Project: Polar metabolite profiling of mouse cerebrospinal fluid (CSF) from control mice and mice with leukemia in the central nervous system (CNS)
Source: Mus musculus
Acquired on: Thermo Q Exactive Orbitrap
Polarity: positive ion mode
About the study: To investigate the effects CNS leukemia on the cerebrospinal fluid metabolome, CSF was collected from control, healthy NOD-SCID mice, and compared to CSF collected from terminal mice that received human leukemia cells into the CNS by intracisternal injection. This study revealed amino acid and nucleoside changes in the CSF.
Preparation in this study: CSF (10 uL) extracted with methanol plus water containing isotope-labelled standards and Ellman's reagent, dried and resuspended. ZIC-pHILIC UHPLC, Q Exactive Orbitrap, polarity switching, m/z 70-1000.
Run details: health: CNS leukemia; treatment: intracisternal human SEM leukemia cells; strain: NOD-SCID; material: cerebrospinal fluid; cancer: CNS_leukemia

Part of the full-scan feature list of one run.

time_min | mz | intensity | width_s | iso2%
8.20 | 248.123 | 4.0e5 | 46 | -
8.20 | 273.071 | 3.2e5 | 14 | -
8.20 | 236.055 | 3.2e5 | 17 | -
8.20 | 119.089 | 3.1e5 | 17 | -
8.20 | 135.055 | 3.0e5 | 25 | -
8.20 | 175.079 | 3.0e5 | 11 | -
8.20 | 195.061 | 2.9e5 | 6 | -
8.20 | 331.065 | 2.7e5 | 13 | -
8.23 | 163.079 | 8.4e5 | 36 | -
8.23 | 211.107 | 7.8e5 | 36 | -
8.23 | 151.079 | 5.9e5 | 33 | -
8.23 | 336.128 | 4.5e5 | 46 | -
8.23 | 157.049 | 4.0e5 | 22 | -
8.23 | 255.107 | 3.6e5 | 11 | -
8.23 | 226.118 | 3.1e5 | 32 | -
8.23 | 233.065 | 2.7e5 | 16 | -
8.26 | 271.092 | 2.1e6 | 35 | -
8.26 | 300.164 | 1.8e6 | 17 | -
8.26 | 277.089 | 7.4e5 | 14 | -
8.26 | 393.149 | 3.7e5 | 43 | -
8.26 | 182.165 | 3.3e5 | 65 | -
8.26 | 320.144 | 3.0e5 | 19 | -
8.28 | 186.039 | 1.5e6 | 65 | -
8.28 | 286.103 | 9.5e5 | 14 | -
8.28 | 374.165 | 3.4e5 | 11 | -
8.28 | 376.026 | 2.9e5 | 16 | -
8.31 | 224.076 | 2.0e6 | 11 | -
8.31 | 141.138 | 9.0e5 | 98 | -
8.31 | 338.144 | 8.0e5 | 29 | -
8.31 | 275.159 | 7.0e5 | 14 | -
8.31 | 307.095 | 6.0e5 | 10 | -
8.31 | 168.113 | 4.2e5 | 16 | -
8.31 | 270.060 | 3.4e5 | 17 | -
8.31 | 114.111 | 3.1e5 | 62 | -
8.31 | 289.139 | 3.1e5 | 6 | -
8.31 | 284.123 | 3.0e5 | 13 | -
8.31 | 266.114 | 2.9e5 | 30 | -
8.31 | 139.018 | 2.4e5 | 11 | -
8.34 | 269.134 | 4.8e5 | 10 | -
8.34 | 323.144 | 2.7e5 | 29 | -
